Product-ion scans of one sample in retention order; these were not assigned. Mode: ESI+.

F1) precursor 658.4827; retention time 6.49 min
      Mass    rel_int
=====================
  149.1010        362
  167.1081        712
  184.0701        354
  193.1212        336
  227.1317        362
  245.1598        309
  355.2816        384
  401.1977        447
  417.3010        339
  438.3428        332
  453.3381        414
  455.3530        377
  473.3596        727
  641.4673        350
  655.4105        999
  655.4444        638
  656.3702        350
  656.4258        582

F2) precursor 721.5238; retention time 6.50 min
      Mass    rel_int
=====================
  123.0863        242
  259.1868        304
  297.0931        273
  355.2829        269
  369.2551        281
  405.2266        296
  419.2441        461
  423.2009        254
  493.3148        292
  515.3455        319
  533.3542        457
  534.3281        250
  547.3533        465
  689.4318        281
  703.4374        250
  704.4288        384
  718.4272        265
  719.4383        999

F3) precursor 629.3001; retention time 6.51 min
      Mass    rel_int
=====================
  105.0694        317
  107.0836        260
  121.1023        298
  145.0976        366
  147.1187        272
  161.1311        317
  163.0730        332
  171.1158        354
  193.1121        260
  261.1091        999
  317.1708        403
  333.1709        279
  359.2162        272
  409.1188        399
  411.1404        260
  507.1981        339
  626.4026        279
  627.3853        460

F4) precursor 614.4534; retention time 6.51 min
      Mass    rel_int
=====================
   94.8603        554
  175.1229        536
  177.1182        545
  179.1066        572
  217.1890        536
  227.1833        536
  317.1667        727
  325.2020        581
  359.2173        545
  365.1410        699
  435.3251        690
  435.8964        554
  500.2982        609
  526.4100        554
  531.3715        627
  611.3926        999
  612.3596        963
  612.3953        572

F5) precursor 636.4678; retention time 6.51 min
      Mass    rel_int
=====================
   62.0132        144
  123.0796        182
  175.1492        165
  176.1499        159
  223.1384        167
  283.1575        159
  293.2122        144
  317.1755        290
  317.2089        159
  335.1932        154
  335.2283        154
  345.2363        169
  417.2664        146
  451.3262        220
  633.3372        195
  633.4326        999
  634.3342        256
  634.4280        470

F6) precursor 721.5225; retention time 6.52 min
      Mass    rel_int
=====================
  125.0945        370
  145.0952        534
  165.0896        470
  171.1001        476
  184.0746        687
  191.1001        407
  227.1284        634
  309.1349        465
  402.2340        460
  403.2506        449
  405.2654        423
  428.2454        391
  515.3319        528
  601.4208        391
  680.3818        417
  717.4716        634
  718.4604        444
  719.4322        999

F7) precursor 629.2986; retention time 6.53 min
      Mass    rel_int
=====================
  133.1001        328
  147.1151        332
  161.0923        274
  173.1294        288
  196.1265        294
  212.1197        264
  261.1087        999
  317.1747        874
  333.1728        274
  409.1288        691
  410.1316        501
  447.2527        267
  507.1932        626
  508.2001        298
  592.3708        467
  592.8854        433
  593.3808        264
  627.3767        396

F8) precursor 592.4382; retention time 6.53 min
      Mass    rel_int
=====================
  109.9088        229
  125.8818        229
  234.0349        245
  235.1283        272
  273.1521        358
  275.1647        397
  387.2139        245
  413.3680        257
  551.3313        945
  552.3327        750
  553.3398        272
  555.4051        288
  571.4103        253
  576.3799        288
  589.3666        735
  589.4081        999
  590.3000        307
  590.3966        299

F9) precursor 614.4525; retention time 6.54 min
      Mass    rel_int
=====================
  129.0676        500
  133.1018        749
  144.0742        516
  147.1134        588
  155.1069        636
  159.1164        636
  171.0979        644
  237.1451        484
  266.1383        484
  307.1996        741
  325.2146        621
  337.2374        661
  355.2784        652
  397.3475        564
  431.3002        669
  549.3575        540
  599.4720        572
  611.4084        999

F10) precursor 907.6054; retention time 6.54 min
      Mass    rel_int
=====================
  184.0764        200
  227.1273        235
  231.1357        165
  233.1475        157
  283.0162        999
  347.1824        155
  395.2138        178
  489.3448        150
  551.3411        170
  599.3160        148
  647.4840        583
  648.4836        213
  649.4910        194
  749.3781        163
  903.5486        220
  904.5226        220
  904.5730        194
  905.5513        435

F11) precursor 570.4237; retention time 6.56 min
      Mass    rel_int
=====================
  125.0999        483
  173.1287        459
  258.1220        524
  273.1555        491
  275.2045        573
  301.2942        541
  304.2700        459
  363.1970        483
  379.3423        475
  489.0779        483
  489.3242        475
  538.1640        508
  549.3790        524
  554.8477        459
  567.3826        999
  568.2159        516
  568.3358        500
  568.3908        754

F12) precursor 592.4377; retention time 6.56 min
      Mass    rel_int
=====================
  144.0766        333
  153.0976        268
  201.1696        355
  233.1172        259
  261.1885        290
  269.2357        259
  299.1889        277
  311.2553        856
  312.2567        528
  323.2073        285
  337.0903        303
  355.2834        268
  551.3322        791
  553.3397        372
  589.3741        999
  589.4348        515
  590.3694        549
  590.8989        294

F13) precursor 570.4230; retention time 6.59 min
      Mass    rel_int
=====================
   65.9916        279
  133.1076        279
  171.1069        522
  195.1070        314
  201.1494        289
  223.1017        299
  277.1366        294
  289.1756        279
  312.2511        294
  313.2393        284
  363.3033        284
  425.2347        289
  507.3240        370
  562.9432        279
  563.7974        279
  567.3774        451
  567.3829        796
  568.3818        999

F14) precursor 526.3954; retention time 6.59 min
      Mass    rel_int
=====================
  111.1214        732
  167.1032        704
  181.1207        561
  189.1598        809
  191.1774        990
  201.1612        523
  210.1406        513
  211.1305        513
  303.2026        751
  311.2472        856
  329.2083        561
  387.2412        609
  486.0527        561
  507.3628        542
  509.3747        628
  510.3590        523
  523.3621        723
  524.3447        999

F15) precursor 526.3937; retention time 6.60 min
      Mass    rel_int
=====================
  111.0793        796
  125.0947        761
  129.0539        814
  133.0868        566
  139.0748        539
  146.1004        548
  177.1258        681
  188.1072        548
  191.1467        584
  191.1797        707
  263.2361        548
  403.2114        619
  413.2567        619
  471.3168        584
  483.3907        637
  503.9205        548
  509.3886        999
  524.3447        743

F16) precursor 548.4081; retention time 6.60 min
      Mass    rel_int
=====================
  109.0640        111
  121.0999        146
  123.1149        109
  177.0861        122
  194.1192        122
  249.1198        124
  267.1424        157
  277.1896        152
  333.1968        146
  335.2097        146
  340.2823        190
  393.3814        113
  441.2223        113
  486.5739        122
  509.3766        128
  528.3779        113
  545.3405        999
  546.3494        462

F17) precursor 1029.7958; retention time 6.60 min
      Mass    rel_int
=====================
  134.8649        674
  141.0965        651
  163.1203        696
  164.1123        696
  233.0725        763
  236.1293        651
  289.1177        696
  321.2325        797
  423.2845        898
  459.1956        730
  553.3708        775
  585.3646        685
  639.0057        685
  659.3475        763
  695.4037        797
  703.4480        651
  932.5917        730
 1027.6207        999

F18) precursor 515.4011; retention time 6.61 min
      Mass    rel_int
=====================
   93.0752        220
  111.0416        364
  152.1099        212
  157.0993        212
  166.0952        256
  172.1044        232
  191.1028        272
  203.1400        228
  209.1574        212
  245.1393        372
  319.2256        296
  321.2390        284
  346.2433        220
  378.2235        220
  482.3097        296
  497.3041        228
  497.3488        248
  513.3547        999

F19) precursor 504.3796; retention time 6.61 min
      Mass    rel_int
=====================
  110.0714        321
  179.0071        339
  193.1258        339
  219.0478        380
  233.1148        363
  271.1410        333
  288.1144        333
  293.2118        999
  294.2059        321
  295.2345        529
  361.2333        339
  380.1674        363
  395.2847        321
  412.0923        333
  501.3416        589
  501.3817        380
  502.3158        321
  502.3515        719

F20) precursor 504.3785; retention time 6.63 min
      Mass    rel_int
=====================
  109.0079        246
  159.1172        246
  177.1109        278
  184.0831        233
  229.1024        270
  233.1144        999
  234.1183        246
  235.1247        250
  249.1600        233
  283.1372        250
  293.2036        368
  295.2239        286
  302.2128        266
  353.2346        233
  501.3415        262
  501.3688        569
  502.3369        336
  502.3837        340

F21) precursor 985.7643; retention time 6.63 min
      Mass    rel_int
=====================
  127.1140        581
  139.0724        642
  151.0963        591
  171.1094        581
  175.1044        591
  231.9495        591
  275.1603        846
  329.2101        724
  439.2155        673
  459.2297        662
  519.3140        693
  531.3828        999
  549.3690        601
  813.4919        642
  817.4954        601
  982.5651        805
  982.6431        978
  983.5979        886

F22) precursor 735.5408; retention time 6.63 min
      Mass    rel_int
=====================
  107.0845        258
  123.0885        313
  127.1095        306
  133.1017        296
  181.1285        272
  205.1175        286
  211.0919        417
  241.1549        300
  322.2613        248
  365.1244        258
  529.3660        275
  547.3500        465
  548.3657        241
  717.4582        393
  731.4837        472
  732.4390        537
  732.4824        255
  733.4514        999

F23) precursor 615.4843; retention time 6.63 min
      Mass    rel_int
=====================
  105.0683        410
  107.0841        402
  120.0888        388
  131.0814        618
  163.0467        402
  166.0797        410
  184.8460        431
  297.0393        395
  318.1766        568
  321.1755        647
  333.1669        445
  333.2123        582
  338.2312        481
  406.2238        395
  612.3651        402
  612.4146        453
  613.4142        999
  613.4788        460

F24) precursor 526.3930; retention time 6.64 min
      Mass    rel_int
=====================
  189.1341        364
  191.1090        390
  209.1139        489
  211.0956        384
  229.1747        463
  231.0993        377
  249.1582        503
  259.1298        430
  273.1808        423
  274.1157        377
  317.2118        503
  353.2346        377
  434.3116        410
  485.3641        483
  509.3170        489
  524.2790        476
  524.3206        436
  524.3625        999

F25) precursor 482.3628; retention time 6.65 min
      Mass    rel_int
=====================
  107.0874        508
  109.0662        474
  109.1036        792
  113.0921        517
  135.1169        474
  149.0647        508
  149.1352        491
  151.1152        835
  175.1498        482
  300.1322        534
  344.2079        491
  395.9260        586
  396.4405        491
  413.3412        534
  467.3681        672
  479.3202        809
  480.3122        697
  480.3382        999

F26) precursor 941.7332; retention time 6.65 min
      Mass    rel_int
=====================
  150.0643        573
  184.0715        703
  239.1337        638
  333.1891        758
  348.1891        555
  385.1754        694
  397.2288        675
  461.2780        610
  467.2884        694
  499.3739        592
  571.3537        583
  615.4289        583
  629.4140        564
  689.4427        564
  745.8729        657
  938.5366        703
  939.5888        999
  939.6732        592

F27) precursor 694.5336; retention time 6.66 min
      Mass    rel_int
=====================
  109.1027        176
  125.0006        113
  125.0965        242
  171.1001        133
  184.0721        999
  193.1207        111
  227.1278        365
  227.1579        109
  228.1323         96
  245.1440         98
  397.2158         98
  401.2391         99
  507.3670        115
  523.3630         95
  555.3117         89
  677.4443         88
  691.4502        202
  692.4683        139

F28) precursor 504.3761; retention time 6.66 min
      Mass    rel_int
=====================
  105.0664        710
  107.0867        429
  135.0915        469
  146.1151        449
  153.0902        375
  163.1148        409
  216.0828        395
  233.1108        449
  274.1852        603
  293.2090        617
  305.1309        442
  327.1945        382
  335.2285        375
  358.2383        389
  449.6501        389
  487.3293        576
  501.3074        938
  501.3522        999

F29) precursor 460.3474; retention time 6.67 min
      Mass    rel_int
=====================
  125.1000        617
  145.0642        573
  164.1304        696
  171.1018        999
  185.1302        573
  187.1487        617
  227.0816        606
  232.1316        595
  251.1918        584
  255.2205        606
  303.1992        887
  333.2037        752
  356.8546        606
  441.3359        696
  443.3181        696
  457.3564        865
  458.2887        617
  458.3425        651

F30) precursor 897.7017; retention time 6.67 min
      Mass    rel_int
=====================
  207.1677        717
  233.1466        881
  246.1651        717
  271.1545        811
  283.1613        870
  304.1765        670
  335.2358        776
  385.2368        811
  437.2013        764
  485.2753        846
  487.2632        764
  565.3662        693
  684.4058        740
  893.9781        693
  894.5588        822
  894.6001        705
  895.5316        811
  895.5984        999

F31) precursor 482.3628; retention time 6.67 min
      Mass    rel_int
=====================
   79.9366        787
  127.9835        787
  131.9687        848
  147.0806        939
  161.1027        923
  165.1234        999
  187.1161        787
  191.1890        803
  193.1206        848
  276.2636        848
  284.9810        787
  307.9091        787
  334.8755        787
  351.2981        803
  417.3330        817
  443.3264        848
  445.8460        817
  467.2681        848

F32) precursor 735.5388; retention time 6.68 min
      Mass    rel_int
=====================
  109.1036        230
  119.0843        233
  123.0804        271
  125.0952        246
  184.0750        263
  209.1114        255
  335.1870        224
  437.2164        357
  529.3452        257
  530.3595        230
  547.3627        277
  548.3635        277
  561.3591        266
  581.3727        202
  717.4508        277
  731.4352        351
  732.4610        268
  733.4730        999

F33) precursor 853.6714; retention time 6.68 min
      Mass    rel_int
=====================
  161.1380        435
  171.1066        368
  227.1232        386
  261.1565        552
  337.2011        601
  353.1903        649
  369.9512        380
  493.3222        392
  507.2972        423
  511.3271        404
  537.2835        392
  660.4723        392
  665.4357        404
  689.4011        398
  833.5455        368
  849.5671        404
  850.5552        649
  851.5369        999

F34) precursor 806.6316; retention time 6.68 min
      Mass    rel_int
=====================
  124.9987         54
  159.0823         75
  165.1255         46
  166.0741         48
  184.0739        999
  185.0753        143
  193.1191         64
  293.2137         59
  333.1928         49
  444.1894         44
  463.2774         56
  505.3049         51
  525.3707         62
  537.3342         60
  626.4515         50
  803.4761        106
  803.5292         86
  804.5311         98

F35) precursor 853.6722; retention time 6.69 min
      Mass    rel_int
=====================
  147.1192        861
  151.1106        574
  179.1057        777
  184.0742        888
  209.1272        740
  235.0919        574
  351.2093        620
  379.1800        685
  489.3069        703
  547.3277        629
  599.3753        694
  615.4163        629
  833.5284        638
  849.5466        759
  850.5501        999
  851.5078        703
  851.5567        712
  851.5887        638

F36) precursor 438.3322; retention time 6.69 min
      Mass    rel_int
=====================
   64.9169        528
  107.0831        609
  109.1001        999
  119.0496        746
  133.1009        895
  137.1354        540
  159.1124        976
  173.1001        620
  185.1438        678
  277.2117        551
  279.1234        586
  301.2254        574
  393.3533        563
  400.7959        597
  417.3493        643
  418.3656        586
  423.2402        563
  435.8055        586

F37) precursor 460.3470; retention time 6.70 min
      Mass    rel_int
=====================
   86.0054        568
  113.0541        526
  123.1217        621
  135.1169        621
  159.1275        663
  167.9560        610
  181.0780        642
  202.1242        631
  213.1028        558
  251.1634        536
  261.1083        999
  297.2215        536
  327.2450        558
  349.2066        810
  415.3560        621
  453.2712        642
  457.3494        558
  458.3500        547

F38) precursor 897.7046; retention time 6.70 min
      Mass    rel_int
=====================
  104.1045        323
  105.1398        298
  119.0833        462
  205.0865        303
  207.1439        313
  223.1612        363
  227.1280        552
  337.1659        363
  421.3114        408
  489.3056        318
  557.3569        343
  601.3325        403
  893.5670        552
  894.5610        999
  894.6179        467
  895.5360        597
  895.5519        532
  895.5995        552

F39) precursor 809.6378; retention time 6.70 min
      Mass    rel_int
=====================
   52.0697         47
  124.9991        110
  159.1160         64
  184.0739        999
  185.0728         92
  227.1270         47
  258.2116         47
  278.1742         57
  393.1868         48
  451.3142         50
  491.3192         52
  497.3542         81
  507.2854         48
  790.5195         53
  805.5116         46
  806.4901         46
  806.5642         49
  807.5251         74

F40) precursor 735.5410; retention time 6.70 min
      Mass    rel_int
=====================
  173.1341        264
  184.0746        503
  211.0946        326
  249.1474        315
  410.2261        282
  429.2794        275
  437.2114        344
  439.2264        275
  491.3099        268
  529.3465        304
  530.3593        319
  547.3598        297
  548.3773        315
  717.4528        511
  718.4563        409
  731.4344        442
  732.4368        452
  733.4637        999

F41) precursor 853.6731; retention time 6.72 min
      Mass    rel_int
=====================
  155.0912        331
  184.0757        999
  193.1204        470
  211.0975        310
  227.1306        481
  277.1789        379
  293.2104        352
  374.2245        358
  438.2375        379
  465.3203        459
  467.3371        305
  613.4230        395
  735.4418        305
  819.5223        305
  849.5189        342
  850.5097        352
  851.5305        534
  851.6085        390

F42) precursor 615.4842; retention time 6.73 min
      Mass    rel_int
=====================
   63.0022        252
  113.9757        247
  139.9747        275
  147.1168        247
  171.1044        257
  195.1139        353
  209.1186        270
  282.2417        243
  291.2151        275
  301.1392        243
  305.1909        252
  317.1721        472
  326.2350        311
  345.2013        243
  434.2751        284
  440.2755        247
  503.3548        257
  613.4026        999

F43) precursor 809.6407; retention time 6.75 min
      Mass    rel_int
=====================
   97.0655        103
  109.0985        149
  149.0211         88
  159.0824         87
  165.0872         87
  184.0736        999
  249.1506        108
  267.1744        132
  337.1136         93
  415.2437        100
  421.3055         97
  423.3303         91
  429.2715         87
  465.3332        158
  466.3403        173
  563.3839        122
  806.5385        170
  807.5359        143

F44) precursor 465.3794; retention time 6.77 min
      Mass    rel_int
=====================
   45.0005        787
  113.9185        832
  115.0568        999
  121.1002        726
  128.0622        742
  143.0808        696
  145.1026        802
  149.0940        802
  170.9979        666
  209.0727        742
  211.8682        756
  235.0677        696
  257.2222        938
  305.1486        711
  338.1515        681
  339.0663        666
  359.1689        711
  463.2495        787

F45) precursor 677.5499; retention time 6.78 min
      Mass    rel_int
=====================
  111.0565        476
  145.1050        528
  151.0760        528
  161.1407        685
  168.1933        418
  184.0753        662
  275.1247        377
  365.1480        517
  379.2559        494
  505.3318        441
  613.4094        435
  614.4036        447
  621.4156        406
  626.9551        470
  675.4513        999

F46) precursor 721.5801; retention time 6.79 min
      Mass    rel_int
=====================
  121.1045        337
  145.1002        346
  161.0927        280
  163.1080        250
  231.1089        250
  333.2511        254
  349.1957        250
  393.2332        289
  421.2178        293
  493.3300        258
  547.3716        307
  645.2708        368
  658.5170        263
  685.5850        254
  690.4201        254
  717.4825        565
  718.4692        381
  719.4576        999

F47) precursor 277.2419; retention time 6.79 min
      Mass    rel_int
=====================
   62.9817         51
   78.9158         40
   79.0537         49
  104.0234         39
  104.0507         41
  106.0625         49
  116.8512         51
  122.0935         41
  123.0666         44
  134.0611        328
  135.0654         78
  136.1221         53
  150.0547        351
  151.0631        999
  152.0662         80
  166.0878        228
  167.0916         59
  263.0980         40

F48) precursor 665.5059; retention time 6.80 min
      Mass    rel_int
=====================
  109.0663        448
  121.0673        242
  127.1188        273
  157.1072        246
  165.1333        242
  187.1462        341
  193.1263        246
  209.1158        251
  253.1642        260
  267.1746        251
  395.3093        318
  396.3459        260
  435.2787        287
  462.3254        323
  540.3674        264
  662.4457        327
  663.4347        780
  663.4509        999

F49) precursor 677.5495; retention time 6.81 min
      Mass    rel_int
=====================
  109.1014        544
  142.9497        342
  173.1390        398
  184.0654        404
  335.1990        466
  349.2711        807
  350.2704        771
  353.2649        430
  403.2411        362
  409.2594        352
  475.2898        373
  493.3294        388
  508.3406        368
  519.3251        435
  613.4105        440
  674.4257        388
  675.4367        999
  675.4451        921

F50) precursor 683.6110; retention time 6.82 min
      Mass    rel_int
=====================
   53.0123         53
  163.1508         56
  191.1050         56
  289.1381         72
  301.1697         58
  317.1760         54
  349.1652         72
  350.2759         63
  350.7425         66
  351.2479         76
  353.2665        999
  354.2657        344
  440.2413         56
  493.3302         54
  613.3984        105
  680.4210        103
  680.4747        116
  681.4377        253

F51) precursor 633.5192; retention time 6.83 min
      Mass    rel_int
=====================
  109.1013        364
  121.0648        300
  167.1089        330
  175.1148        285
  187.1075        285
  279.1128        360
  315.1584        389
  317.1731        480
  334.2528        290
  335.2097        389
  377.2648        364
  382.8627        305
  488.2507        300
  515.3085        295
  584.4265        320
  613.3962        769
  630.4061        464
  631.4142        999

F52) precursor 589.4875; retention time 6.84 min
      Mass    rel_int
=====================
  111.1207         40
  119.0844         39
  133.1043         48
  135.1172         39
  137.1311         40
  157.1026         54
  161.0937         44
  163.1518         45
  171.1177         36
  175.1096         38
  185.1299         36
  272.2055         35
  275.2704         44
  317.1705        114
  411.3612        999
  412.3637        204
  413.3698         44
  587.4081         59

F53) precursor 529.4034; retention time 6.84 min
      Mass    rel_int
=====================
  129.0380        161
  189.1569        142
  231.1112        144
  233.1119        558
  233.1469        245
  235.1258        294
  268.2084        144
  287.1950        136
  319.2228        999
  320.1320        150
  320.2285        332
  321.2316        256
  337.2516        166
  355.2667        161
  359.2206        136
  459.3317        163
  512.3446        169
  526.3591        201

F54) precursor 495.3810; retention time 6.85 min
      Mass    rel_int
=====================
  125.0597        638
  136.0845        626
  152.9940        578
  153.0966        710
  157.8129        530
  191.1769        614
  209.0779        554
  223.1220        626
  226.1411        554
  227.1530        674
  261.2202        530
  285.2490        578
  288.2898        566
  355.2967        602
  419.9687        662
  435.3216        566
  448.3262        698
  493.3141        999

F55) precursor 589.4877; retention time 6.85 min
      Mass    rel_int
=====================
  133.1019        190
  147.0816        120
  149.1283        120
  157.1005        148
  175.1115        181
  177.1263        120
  188.1212        120
  211.0988        122
  221.1221        183
  291.1538        158
  317.1727        774
  318.1781        171
  385.3032        152
  387.2495        152
  411.3609        999
  412.3640        405
  529.3574        154
  587.3669        202

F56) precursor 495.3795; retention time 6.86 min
      Mass    rel_int
=====================
   45.0312        343
  109.1008        366
  121.1001        427
  131.0833        503
  133.1088        389
  149.0955        389
  168.0952        404
  195.1071        412
  215.1105        412
  220.1237        419
  239.0938        366
  239.1307        404
  253.2066        351
  271.2986        427
  313.2746        503
  413.3161        999
  493.3144        678
  493.3531        435

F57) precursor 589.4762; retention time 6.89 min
      Mass    rel_int
=====================
  111.0797        133
  125.1051        143
  157.0998        146
  167.1120        136
  249.1611        138
  267.0220        148
  291.1493        173
  291.1732        173
  315.1992        143
  317.1717        999
  318.1689        284
  321.2355        171
  404.3595        136
  411.3567        284
  430.3932        143
  547.3518        141
  586.3869        183
  587.3915        489

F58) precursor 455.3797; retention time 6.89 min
      Mass    rel_int
=====================
   96.9599        810
   97.0637        844
  108.0843        913
  121.0986        844
  131.0835        930
  145.0989        879
  147.1218        930
  157.0600        844
  184.0930        827
  189.1648        844
  191.1144        930
  201.1701        913
  202.1612        861
  225.1801        879
  260.1823        999
  314.0674        844
  403.3165        947
  404.3675        879

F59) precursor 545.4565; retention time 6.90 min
      Mass    rel_int
=====================
   48.0231        766
  109.0994        533
  119.0835        699
  131.0876        577
  159.1216        555
  175.1561        577
  180.9656        566
  193.0846        566
  231.1026        621
  276.9945        599
  305.2004        721
  321.0619        533
  321.2080        522
  337.1171        522
  414.2635        666
  488.2165        577
  543.3279        987
  543.3691        999

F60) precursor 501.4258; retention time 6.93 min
      Mass    rel_int
=====================
  109.9734        191
  120.0910        198
  135.1190        198
  142.0571        209
  149.0939        220
  153.0679        217
  171.1016        481
  175.1438        246
  191.8457        206
  195.0818        198
  227.1212        397
  241.1086        191
  305.1617        209
  320.2230        202
  481.3708        191
  498.3628        239
  499.3457        309
  499.3766        999

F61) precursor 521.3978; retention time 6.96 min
      Mass    rel_int
=====================
  107.0898        342
  137.0607        335
  156.1189        399
  157.0022        300
  177.1338        335
  209.1269        314
  215.8546        414
  223.0955        300
  234.1230        307
  267.1253        364
  289.1787        328
  331.1954        314
  335.1772        364
  457.3653        342
  516.2667        335
  518.3593        713
  519.3252        371
  519.3547        999

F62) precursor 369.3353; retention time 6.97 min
      Mass    rel_int
=====================
   82.9911        626
  131.0792        597
  149.0573        731
  158.9467        641
  159.9939        597
  186.9119        492
  198.0146        492
  219.9671        716
  227.0510        611
  258.1889        746
  265.0234        776
  291.0009        552
  298.1715        507
  301.1077        641
  328.1229        537
  333.0836        581
  367.0421        716
  367.1935        999

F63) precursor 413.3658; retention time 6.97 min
      Mass    rel_int
=====================
   93.0717        734
  106.0695        703
  107.0980        640
  121.1021        749
  149.0112        656
  161.1322        734
  174.1374        890
  185.1273        718
  189.1260        765
  195.1180        999
  212.1544        921
  295.9677        703
  375.2402        718
  379.4119        656
  382.2603        640
  383.1355        640
  395.4312        640
  399.9241        734

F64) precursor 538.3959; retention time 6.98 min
      Mass    rel_int
=====================
  107.0854        574
  121.1065        597
  123.0752        574
  124.0810        712
  152.0585        597
  161.1606        609
  165.0793        586
  207.0387        597
  210.1174        632
  235.1252        574
  237.0011        678
  250.1588        620
  279.1588        609
  293.2134        620
  517.3475        769
  519.3939        964
  535.3633        850
  536.3623        999

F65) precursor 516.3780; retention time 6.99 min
      Mass    rel_int
=====================
   93.0753        150
   98.0671        128
  201.1075        138
  223.1431        210
  271.2591        138
  287.1568        168
  313.2761        250
  360.8398        140
  369.2857        143
  373.2271        190
  398.2716        138
  409.1751        133
  414.2874        135
  445.3087        183
  466.7477        165
  513.3506        175
  514.3541        328
  516.3712        999

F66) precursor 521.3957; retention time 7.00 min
      Mass    rel_int
=====================
  125.0910        602
  131.1020        602
  149.1302        671
  159.0822        616
  184.0656        698
  187.1540        616
  210.1036        725
  236.1539        602
  260.9988        616
  266.1318        698
  307.1556        616
  311.2502        616
  313.7390        739
  325.2692        753
  379.2027        698
  456.3199        903
  519.3125        999
  519.3517        917

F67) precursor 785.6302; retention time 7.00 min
      Mass    rel_int
=====================
  141.1297        305
  151.0792        534
  159.1549        374
  184.0727        994
  185.1355        283
  188.1183        305
  191.1386        321
  220.1914        305
  365.2310        433
  477.3369        443
  493.2202        321
  570.4648        315
  637.4545        427
  645.3929        294
  759.1277        315
  781.5079        379
  782.5303        609
  783.4963        999

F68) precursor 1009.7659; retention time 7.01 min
      Mass    rel_int
=====================
  114.0159        550
  167.1039        550
  184.0663        533
  211.8939        525
  226.9495        584
  244.1597        525
  249.1398        508
  251.1380        542
  268.1762        508
  279.1397        576
  283.2311        559
  521.3410        686
  667.4146        567
  681.4462        576
 1005.6443        745
 1006.5805        660
 1007.6164        686
 1007.6819        999

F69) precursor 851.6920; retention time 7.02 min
      Mass    rel_int
=====================
  103.0581        418
  133.1041        453
  149.0908        404
  171.0938        652
  209.0838        532
  275.2019        425
  277.1399        659
  335.2173        453
  505.2974        439
  535.3123        503
  549.3294        539
  593.3132        432
  691.4382        453
  780.5093        425
  843.1138        418
  847.5796        539
  848.5357        418
  849.5291        999

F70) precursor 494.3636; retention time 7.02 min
      Mass    rel_int
=====================
  108.0889        903
  109.1035        809
  123.0796        809
  131.0838        856
  138.0683        920
  158.9518        856
  161.1581        999
  196.9388        824
  201.0878        935
  201.1600        856
  319.2328        840
  322.2136        824
  329.2297        824
  347.2277        951
  412.7104        903
  457.3356        824
  492.3466        983
  492.4256        935

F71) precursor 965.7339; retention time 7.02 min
      Mass    rel_int
=====================
  131.0906        677
  155.0871        689
  159.1160        907
  313.1827        643
  313.2702        677
  351.2120        735
  459.3535        804
  479.2417        746
  481.3596        758
  493.3595        723
  595.3130        792
  599.3737        700
  827.5503        896
  907.5728        643
  942.6575        654
  961.6175        999
  962.5909        976
  963.6482        804

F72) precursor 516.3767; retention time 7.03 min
      Mass    rel_int
=====================
  104.9013        276
  105.0704        276
  108.0220        297
  111.0788        541
  149.0743        302
  155.1118        323
  225.1199        291
  234.1109        276
  241.1890        281
  244.1069        276
  247.1643        291
  265.2404        286
  470.5618        302
  478.3323        307
  497.3714        297
  499.3415        364
  513.3517        999
  514.3565        650

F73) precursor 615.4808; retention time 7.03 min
      Mass    rel_int
=====================
   95.0583         96
  119.0842        164
  139.1157         94
  147.1287        113
  159.1160        100
  163.1534        100
  169.0994        162
  214.1606         98
  227.1203        111
  289.2295        102
  315.1559        147
  317.1728        999
  318.1766        351
  319.1798        298
  403.3140        108
  587.7779        102
  612.4225        272
  613.4047        397

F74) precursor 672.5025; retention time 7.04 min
      Mass    rel_int
=====================
  103.0784        388
  109.0787        311
  227.1278        331
  233.1446        347
  273.1862        316
  347.2519        326
  417.2209        326
  423.3076        316
  425.3337        357
  481.3078        362
  503.2698        373
  557.2958        316
  605.3878        311
  643.4430        316
  652.4631        331
  668.4961        487
  669.4401        694
  670.4379        999

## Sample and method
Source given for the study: LapTop
MS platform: maXis
Study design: 47 runs from 96-well plate positions, measured on a maXis instrument.
Dataset: LapTop v2
